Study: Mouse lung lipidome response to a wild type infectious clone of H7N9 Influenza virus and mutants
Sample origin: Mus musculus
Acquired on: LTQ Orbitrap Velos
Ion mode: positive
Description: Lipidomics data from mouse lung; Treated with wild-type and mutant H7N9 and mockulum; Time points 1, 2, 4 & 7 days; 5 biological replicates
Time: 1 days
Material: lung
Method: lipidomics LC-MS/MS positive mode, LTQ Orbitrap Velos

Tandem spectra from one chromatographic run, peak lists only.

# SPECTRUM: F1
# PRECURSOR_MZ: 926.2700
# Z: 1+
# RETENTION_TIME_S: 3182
Product m/z	Rel. Int.
355.1131	0.083
356.0986	0.085
373.0433	0.054
428.1857	0.072
429.0765	0.138
430.0847	0.110
431.0531	0.175
447.1943	0.058
505.1714	0.075
538.5321	0.050
890.5558	0.191
891.3035	1.000
892.2860	0.050

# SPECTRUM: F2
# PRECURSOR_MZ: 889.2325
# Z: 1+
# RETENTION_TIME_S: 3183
Product m/z	Rel. Int.
184.0744	0.159
352.9878	0.125
355.0101	0.328
429.1053	0.796
448.3548	0.129
517.2761	0.138
576.4636	0.125
583.7581	0.203
589.5723	0.198
604.1025	0.136
606.4430	0.148
607.7014	0.122
623.5009	0.147
629.7284	0.324
683.3558	0.236
686.6522	0.166
697.7992	0.124
703.7938	0.553
704.6915	0.787
706.5472	0.149
714.8812	0.126
758.8333	0.170
786.7748	0.244
801.5880	0.257
804.6635	0.465
806.5574	0.958
807.6276	0.730
815.4022	0.134
826.8257	0.196
828.2903	0.480
829.4941	0.753
830.5681	0.355
831.7528	0.757
847.7156	0.142
870.7780	0.639
871.6307	1.000

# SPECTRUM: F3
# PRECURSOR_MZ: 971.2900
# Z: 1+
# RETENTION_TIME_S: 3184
Product m/z	Rel. Int.
207.0859	0.083
299.0972	0.063
325.0863	0.081
343.1209	0.251
355.1407	0.204
385.2053	0.211
429.2860	0.196
446.1447	0.103
468.3255	0.344
520.2437	0.156
525.1487	0.094
645.5266	0.160
655.1138	0.130
656.8589	0.228
697.3760	0.080
713.2026	0.090
729.2400	0.049
733.5607	0.213
739.4487	0.111
748.6560	0.082
755.5729	0.140
783.9082	0.291
786.6146	0.152
850.4268	0.305
869.1923	0.099
873.5703	0.135
895.9965	0.082
911.2913	0.358
918.0796	0.122
934.6912	0.108
941.2512	0.175
953.0178	0.079
954.0890	0.140
955.2659	1.000
956.3759	0.115

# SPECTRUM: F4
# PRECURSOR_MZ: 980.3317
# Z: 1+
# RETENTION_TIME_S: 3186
Product m/z	Rel. Int.
264.3333	0.103
281.0133	0.322
330.2425	0.081
341.0485	0.310
355.0918	0.217
429.1791	1.000
503.0578	0.372
551.5913	0.266
563.1821	0.097
575.2606	0.182
576.2401	0.127
600.5573	0.310
619.2661	0.226
635.7139	0.142
661.5983	0.106
683.2662	0.215
696.5221	0.099
698.2786	0.133
714.5214	0.365
723.3768	0.092
728.9532	0.133
741.2532	0.125
746.8417	0.072
794.7786	0.095
820.7795	0.133
852.4934	0.143
856.7037	0.264
887.1052	0.098
899.3517	0.281
916.3271	0.076
920.0320	0.110
920.9944	0.328
921.7845	0.298
950.1277	0.160
952.7705	0.205
962.5082	0.727

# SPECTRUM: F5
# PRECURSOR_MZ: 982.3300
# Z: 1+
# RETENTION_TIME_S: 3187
Product m/z	Rel. Int.
250.9411	0.141
281.0948	0.522
339.0519	0.132
341.2805	0.143
343.0641	0.155
370.9831	0.300
415.0688	0.135
417.0300	0.305
429.1412	0.209
505.2987	0.144
518.4194	0.214
524.6055	0.205
565.4832	0.238
585.5291	0.206
615.2211	0.208
630.4209	0.163
657.7132	0.175
662.8788	0.166
693.5262	0.140
724.5186	0.325
732.4772	0.138
737.5149	0.193
745.6918	0.169
747.7823	0.239
780.6362	0.249
786.7549	0.175
788.9530	0.252
818.6257	0.161
820.6343	0.192
836.9366	0.182
854.8010	0.139
938.1312	0.172
950.8322	0.365
964.1871	0.545
964.8176	0.742
965.9260	1.000

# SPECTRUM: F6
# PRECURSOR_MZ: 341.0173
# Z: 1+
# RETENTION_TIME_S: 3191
Product m/z	Rel. Int.
324.9872	0.499
341.0181	1.000

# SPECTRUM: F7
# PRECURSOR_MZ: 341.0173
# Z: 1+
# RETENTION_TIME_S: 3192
Product m/z	Rel. Int.
322.3608	0.048
323.2350	0.087
325.0095	1.000

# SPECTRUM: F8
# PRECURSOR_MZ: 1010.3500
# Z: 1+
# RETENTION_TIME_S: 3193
Product m/z	Rel. Int.
240.7578	0.207
269.8621	0.209
339.0460	0.156
370.1214	0.196
433.3542	0.132
461.1794	0.256
502.4314	0.317
510.4142	0.188
538.0918	0.251
545.2635	0.142
605.7985	0.345
607.0126	0.752
609.7836	0.466
612.2520	0.189
670.7410	0.346
721.6274	0.271
723.7689	0.229
727.3252	0.142
780.6515	0.611
785.2919	0.162
802.4202	0.140
806.6686	0.174
812.0262	0.142
828.6033	0.221
911.9636	0.197
932.4810	0.177
934.5521	0.153
936.9738	0.240
947.4678	0.311
950.7524	0.457
965.1552	0.306
966.8276	0.449
976.2889	0.279
981.6401	0.199
991.8412	0.674
992.8521	1.000

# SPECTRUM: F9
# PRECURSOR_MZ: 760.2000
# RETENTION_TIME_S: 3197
Product m/z	Rel. Int.
184.0058	1.000
185.0219	0.168
355.0359	0.078
371.0643	0.108

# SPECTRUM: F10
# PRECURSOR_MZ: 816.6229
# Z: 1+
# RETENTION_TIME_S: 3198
Product m/z	Rel. Int.
183.9896	0.208
579.0200	0.083
630.6238	0.060
631.5951	1.000
675.5990	0.577
757.5669	0.047
758.6174	0.478
798.6530	0.154

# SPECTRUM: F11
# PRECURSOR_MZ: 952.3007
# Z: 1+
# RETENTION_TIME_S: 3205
Product m/z	Rel. Int.
267.0100	0.062
281.1430	0.127
297.1681	0.062
325.0005	0.044
341.0782	0.208
355.1188	0.490
371.1931	0.186
429.0184	1.000
445.1392	0.311
503.1563	0.146
518.9487	0.155
577.3135	0.056
651.2986	0.113
734.9609	0.068
889.2028	0.479

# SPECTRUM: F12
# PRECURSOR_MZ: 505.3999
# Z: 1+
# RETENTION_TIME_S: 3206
Product m/z	Rel. Int.
165.1996	0.068
184.0720	0.155
199.1493	0.058
222.0826	0.107
281.0185	0.324
282.0917	0.130
283.0476	0.424
295.1805	0.063
332.3655	0.058
342.2221	0.108
343.1083	0.107
351.1707	0.057
362.3994	0.066
390.2290	0.082
401.1447	0.055
407.3612	0.272
408.3235	0.056
415.0598	0.143
417.2018	0.274
426.3053	0.094
429.3012	0.068
444.3958	0.079
446.3232	0.055
447.4078	0.224
448.3981	0.096
450.1630	0.061
460.3017	0.660
461.0402	0.066
469.3944	0.117
477.5572	0.055
487.4211	1.000
488.9648	0.540
490.1673	0.082
492.8121	0.057
496.3093	0.056
497.2932	0.087

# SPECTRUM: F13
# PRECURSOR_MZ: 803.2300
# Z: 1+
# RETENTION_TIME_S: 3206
Product m/z	Rel. Int.
184.0106	1.000
185.1058	0.082
223.0825	0.086
356.0954	0.106
382.2054	0.224
383.2385	0.162
406.2613	0.139
418.1461	0.120
504.7275	0.082
537.3541	0.104
550.4923	0.168
564.1293	0.253
565.5579	0.096
603.5950	0.083
618.7076	0.158
619.5497	0.098
620.7569	0.170
633.6808	0.083
638.1345	0.228
654.2448	0.140
661.6317	0.216
662.6675	0.210
677.6284	0.102
679.5155	0.287
680.5833	0.356
704.6008	0.106
742.6602	0.093
743.5610	0.489
744.4961	0.761
745.5891	0.242
758.6677	0.133
759.6807	0.257
767.7449	0.184
770.8568	0.100
784.7062	0.877
785.7012	0.882

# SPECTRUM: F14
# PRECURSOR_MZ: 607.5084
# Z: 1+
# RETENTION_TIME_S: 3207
Product m/z	Rel. Int.
279.2450	0.647
495.3096	0.090
551.3625	1.000
589.5193	0.117
590.4216	0.065

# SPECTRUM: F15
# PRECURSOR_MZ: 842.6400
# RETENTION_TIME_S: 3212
Product m/z	Rel. Int.
306.0308	0.053
655.6458	0.107
656.6418	0.098
657.6596	1.000
659.5875	0.057
701.7051	0.192
783.6265	0.427
784.6124	0.041
824.6934	0.114

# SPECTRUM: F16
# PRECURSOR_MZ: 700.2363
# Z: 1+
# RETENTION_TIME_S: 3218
Product m/z	Rel. Int.
222.9743	0.141
281.0299	0.067
297.0891	0.041
355.0249	0.428
371.0486	1.000
429.0860	0.247
445.0497	0.960
519.1146	0.176
682.4777	0.087

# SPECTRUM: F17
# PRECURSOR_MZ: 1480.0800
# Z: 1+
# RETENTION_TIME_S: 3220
Product m/z	Rel. Int.
690.6133	0.048
718.7509	0.067
720.6611	0.658
721.6387	1.000
722.6056	0.547
732.6465	0.415
733.6060	0.422
734.5975	0.556
735.9894	0.159
736.7444	0.106
745.8550	0.082
746.7634	0.510
747.6519	0.836
748.6986	0.459
758.7092	0.845
759.6940	0.875
760.6810	0.711
761.7030	0.296
772.7151	0.074
773.7639	0.212
774.7565	0.070
790.7308	0.075
873.7565	0.047
905.4292	0.063
943.5178	0.045
1225.5074	0.055
1293.8984	0.045
1421.1790	0.327

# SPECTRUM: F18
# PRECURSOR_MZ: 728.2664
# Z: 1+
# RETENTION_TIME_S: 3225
Product m/z	Rel. Int.
487.2570	0.420
488.2723	0.146
545.4713	0.146
547.5562	0.082
587.6329	0.049
607.6053	0.076
608.6496	0.061
629.5630	0.951
630.5540	0.800
668.5498	0.177
669.5255	1.000
710.6724	0.048

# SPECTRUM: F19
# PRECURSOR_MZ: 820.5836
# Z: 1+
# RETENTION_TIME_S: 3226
Product m/z	Rel. Int.
183.9740	1.000
635.6349	0.064
679.6187	0.103
757.5671	0.042
760.5970	0.057
761.6162	0.126
802.6333	0.108

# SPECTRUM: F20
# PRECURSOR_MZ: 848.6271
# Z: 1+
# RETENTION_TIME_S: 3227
Product m/z	Rel. Int.
184.0049	0.393
300.0739	0.142
311.1726	0.071
464.2215	0.070
478.3961	0.326
504.4753	0.089
532.3168	0.219
549.5334	0.105
564.2837	0.159
566.3058	0.274
578.8010	0.085
605.0969	0.093
605.7638	0.091
620.4751	0.072
638.4817	0.077
639.3326	0.076
663.6683	0.637
697.4945	0.092
707.6764	0.357
725.6978	0.073
743.7777	0.077
747.5310	0.077
750.5941	0.100
761.3438	0.094
767.7760	0.205
785.8708	0.250
788.6061	0.207
789.5347	0.353
790.7291	0.217
803.8687	0.132
805.7303	0.134
812.7467	0.095
814.6807	0.068
816.8030	0.096
830.6666	1.000
831.7563	0.266

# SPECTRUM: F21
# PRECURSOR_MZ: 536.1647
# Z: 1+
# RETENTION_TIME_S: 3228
Product m/z	Rel. Int.
147.0657	0.054
149.0449	0.576
167.0554	0.115
221.0844	0.132
223.0635	0.109
225.0429	0.041
239.0949	0.058
281.0514	0.841
299.0620	1.000
326.9658	0.071
341.0181	0.119
344.9764	0.243
359.0288	0.165
415.0370	0.493

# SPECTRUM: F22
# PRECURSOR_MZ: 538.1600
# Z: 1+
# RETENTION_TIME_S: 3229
Product m/z	Rel. Int.
147.0658	0.081
149.0449	1.000
150.0437	0.114
151.0416	0.279
167.0553	0.192
169.0517	0.043
221.0842	0.146
223.0659	0.113
225.0461	0.077
239.0945	0.058
281.0513	0.763
282.0516	0.335
283.0483	0.800
299.0619	0.879
300.0626	0.374
301.0591	0.988
326.9646	0.041
327.9667	0.042
328.9633	0.100
341.0179	0.057
343.0164	0.142
344.9763	0.135
345.9768	0.095
346.9741	0.330
359.0287	0.086
360.0298	0.051
361.0263	0.206
415.0359	0.102
416.0365	0.109
417.0352	0.688

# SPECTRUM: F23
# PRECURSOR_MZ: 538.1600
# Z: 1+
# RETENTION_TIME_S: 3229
Product m/z	Rel. Int.
281.0218	0.083
281.9995	0.046
283.0180	0.118
505.1314	0.376
521.1110	1.000

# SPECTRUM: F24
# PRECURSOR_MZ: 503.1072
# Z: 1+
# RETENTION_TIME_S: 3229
Product m/z	Rel. Int.
147.0658	0.091
149.0450	1.000
167.0555	0.181
221.0844	0.188
239.0953	0.091
281.0514	0.584
299.0620	0.669
326.9660	0.147
341.0182	0.127
344.9765	0.435
359.0287	0.180
415.0370	0.380

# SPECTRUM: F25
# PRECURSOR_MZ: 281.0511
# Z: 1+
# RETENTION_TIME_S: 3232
Product m/z	Rel. Int.
89.0836	0.055
109.0873	0.040
133.0102	0.072
167.0948	0.101
169.0330	0.070
171.1107	0.044
177.2021	0.047
179.1752	0.177
180.1650	0.057
181.0216	0.070
189.0045	0.043
205.0417	0.071
211.1208	0.130
217.1423	0.073
220.2626	0.052
221.1703	0.547
235.1674	0.166
237.2617	0.057
245.2219	0.245
248.9850	0.062
253.2505	0.078
262.2336	0.132
263.2512	1.000
264.0482	0.081

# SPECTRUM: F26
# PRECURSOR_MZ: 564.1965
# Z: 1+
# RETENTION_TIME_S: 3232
Product m/z	Rel. Int.
149.0414	0.051
184.1410	0.060
195.0977	0.043
229.1880	0.045
233.1721	0.073
251.2742	0.069
257.2720	0.050
261.3246	0.067
265.3068	0.088
280.9619	0.104
283.2831	0.044
296.2404	0.056
307.3257	0.051
402.1150	0.059
406.2703	0.047
413.4456	0.050
423.2704	0.096
445.1854	0.448
467.1964	0.044
475.9931	0.301
481.5381	0.049
486.9814	0.083
490.4580	0.066
493.4344	0.046
503.4292	0.114
504.5924	0.167
505.4357	0.064
506.6827	0.079
519.2155	0.403
528.7621	0.045
533.8098	0.052
534.4377	0.084
545.6631	0.391
546.5996	1.000
547.4617	0.366
548.2219	0.044

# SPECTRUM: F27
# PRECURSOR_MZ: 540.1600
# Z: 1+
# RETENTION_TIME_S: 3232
Product m/z	Rel. Int.
147.0654	0.048
149.0449	0.648
150.0440	0.178
151.0416	0.427
167.0556	0.135
169.0524	0.067
221.0843	0.067
222.0851	0.049
223.0796	0.132
225.0600	0.102
227.0404	0.048
281.0511	0.217
282.0517	0.223
283.0483	0.808
284.0489	0.263
285.0456	0.334
299.0617	0.288
300.0620	0.280
301.0591	1.000
302.0594	0.348
303.0567	0.455
328.9610	0.059
330.9608	0.068
343.0161	0.107
344.0168	0.054
345.0114	0.098
346.9739	0.198
347.9744	0.114
348.9721	0.196
361.0269	0.141
362.0258	0.055
363.0235	0.120
417.0344	0.259
418.0346	0.224
419.0324	0.630
507.1042	0.051

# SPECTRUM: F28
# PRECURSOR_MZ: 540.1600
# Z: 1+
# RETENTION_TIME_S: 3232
Product m/z	Rel. Int.
283.0149	0.108
284.0234	0.045
285.0046	0.049
507.1131	0.348
522.1911	0.041
523.1386	1.000

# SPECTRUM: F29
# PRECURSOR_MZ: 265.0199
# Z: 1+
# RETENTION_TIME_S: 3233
Product m/z	Rel. Int.
95.1122	0.076
123.0880	0.046
125.0138	0.045
139.9423	0.058
149.1042	0.107
151.0603	0.091
161.0234	0.045
163.1810	0.043
165.1228	0.043
183.1274	0.054
205.0941	0.071
207.0729	0.134
218.9835	0.099
222.2016	0.065
223.1299	0.092
229.0924	0.234
237.1369	0.046
247.2208	1.000

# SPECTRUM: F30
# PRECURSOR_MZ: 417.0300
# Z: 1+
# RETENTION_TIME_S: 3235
Product m/z	Rel. Int.
326.9648	0.077
327.9661	0.054
328.9622	0.360
344.9760	0.119
345.9762	0.124
346.9740	1.000
401.0037	0.055
417.0341	0.922

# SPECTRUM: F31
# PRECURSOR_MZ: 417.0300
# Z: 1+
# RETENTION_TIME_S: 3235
Product m/z	Rel. Int.
326.9998	0.102
328.0395	0.233
328.9768	1.000
329.8891	0.108
371.3150	0.040
372.3647	0.064
399.3859	0.060

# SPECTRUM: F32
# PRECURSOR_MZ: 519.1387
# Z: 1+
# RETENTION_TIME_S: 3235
Product m/z	Rel. Int.
147.0657	0.081
149.0449	0.732
167.0555	0.167
221.0841	0.148
223.0637	0.065
225.0429	0.079
239.0952	0.061
281.0514	0.906
299.0619	1.000
326.9651	0.108
341.0191	0.080
344.9762	0.389
359.0281	0.139
415.0370	0.208

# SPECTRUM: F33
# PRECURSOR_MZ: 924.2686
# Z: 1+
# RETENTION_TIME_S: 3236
Product m/z	Rel. Int.
221.0497	0.120
281.0988	0.241
285.1014	0.128
300.0735	0.256
351.2640	0.176
355.0121	0.170
429.1682	0.628
445.1759	0.237
468.2848	0.192
469.4344	0.257
478.3444	0.147
503.0518	0.186
514.4609	0.124
593.4554	0.161
606.7284	0.194
650.3666	0.118
654.6674	0.120
656.3324	0.119
663.7360	0.227
683.2821	0.148
704.3868	0.178
712.8564	0.151
739.5802	0.132
758.1158	0.137
809.5063	0.116
822.8689	0.120
824.5845	0.183
860.1102	0.182
864.5314	0.436
865.4680	0.222
880.8490	0.127
888.5609	0.390
889.3352	1.000
906.1957	0.518
906.8423	0.877
908.2881	0.119

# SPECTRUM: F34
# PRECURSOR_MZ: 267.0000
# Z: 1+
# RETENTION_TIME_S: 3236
Product m/z	Rel. Int.
98.1100	0.069
109.1052	0.082
111.1517	0.045
123.0635	0.140
147.0407	0.083
155.0328	0.052
157.0502	0.085
165.1901	0.071
169.0618	0.459
173.1332	0.084
175.1469	0.065
183.2263	0.096
185.1984	0.089
189.1713	0.042
193.0543	0.109
195.0524	0.102
197.1832	0.277
207.0887	0.141
209.0351	0.182
211.0452	0.782
217.2718	0.050
223.0757	0.041
224.1271	0.045
225.1636	0.280
226.7770	0.053
231.1932	0.337
239.2030	0.139
240.9146	0.101
248.2318	0.135
249.2327	1.000

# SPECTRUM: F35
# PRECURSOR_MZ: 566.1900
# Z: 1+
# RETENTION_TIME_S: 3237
Product m/z	Rel. Int.
168.0755	0.050
177.2064	0.042
207.0912	0.071
224.1056	0.052
237.0990	0.067
260.2678	0.074
273.2278	0.045
311.0891	1.000
355.3456	0.057
393.4226	0.076
447.1688	0.125
459.2935	0.084
468.5023	0.043
477.0779	0.044
478.1120	0.112
490.3913	0.076
492.7863	0.044
506.2953	0.159
510.4572	0.048
521.2552	0.416
522.5737	0.041
529.5183	0.043
531.6143	0.049
547.7037	0.301
548.5220	0.480
549.2778	0.278

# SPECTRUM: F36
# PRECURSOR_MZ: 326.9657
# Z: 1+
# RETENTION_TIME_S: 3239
Product m/z	Rel. Int.
98.9844	0.016
296.9178	0.007
311.9412	0.019
326.9657	1.000

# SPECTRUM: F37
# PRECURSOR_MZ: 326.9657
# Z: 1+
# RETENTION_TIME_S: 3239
Product m/z	Rel. Int.
109.1301	0.050
174.8810	0.095
250.9375	1.000
269.0988	0.040
271.2155	0.065
282.2811	0.053
308.2541	0.076
309.2715	0.098
310.2647	0.056

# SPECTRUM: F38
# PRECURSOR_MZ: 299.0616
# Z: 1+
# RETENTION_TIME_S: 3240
Product m/z	Rel. Int.
99.0841	0.052
109.1450	0.081
169.1687	0.138
177.1540	0.064
180.9496	0.049
199.1154	0.101
200.0208	0.056
211.0287	0.055
225.8568	0.067
235.1098	0.047
239.2405	0.266
241.1975	0.132
243.1905	0.060
253.2649	0.094
254.2649	0.066
255.2179	0.074
257.1967	0.109
263.2197	0.161
267.3210	0.089
269.2793	0.045
271.3088	0.075
281.2831	1.000
283.1651	0.267

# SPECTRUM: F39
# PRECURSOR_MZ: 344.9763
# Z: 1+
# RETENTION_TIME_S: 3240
Product m/z	Rel. Int.
88.1212	0.120
123.1490	0.062
137.0746	0.209
165.1923	0.054
170.2082	0.052
184.0845	0.061
189.2092	0.111
197.0726	0.140
199.1105	0.081
209.1982	0.073
219.1910	0.165
227.1078	0.128
233.9132	0.055
239.1248	0.051
240.1760	0.070
245.0737	0.178
249.2344	0.124
257.0750	0.056
260.2548	0.083
262.2168	0.067
263.2785	0.076
267.2135	0.095
271.1409	0.130
281.2669	0.087
282.3227	0.089
286.1538	0.090
287.2018	0.225
289.3329	0.053
299.2434	0.508
300.2415	0.366
303.0752	0.872
309.1167	0.089
326.4061	0.342
327.2372	1.000
328.2203	0.191
328.9977	0.213

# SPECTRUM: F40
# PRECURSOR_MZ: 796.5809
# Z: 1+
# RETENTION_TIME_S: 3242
Product m/z	Rel. Int.
183.9706	0.772
412.2583	0.053
655.5402	0.245
673.5547	0.097
737.5076	0.061
753.4873	1.000
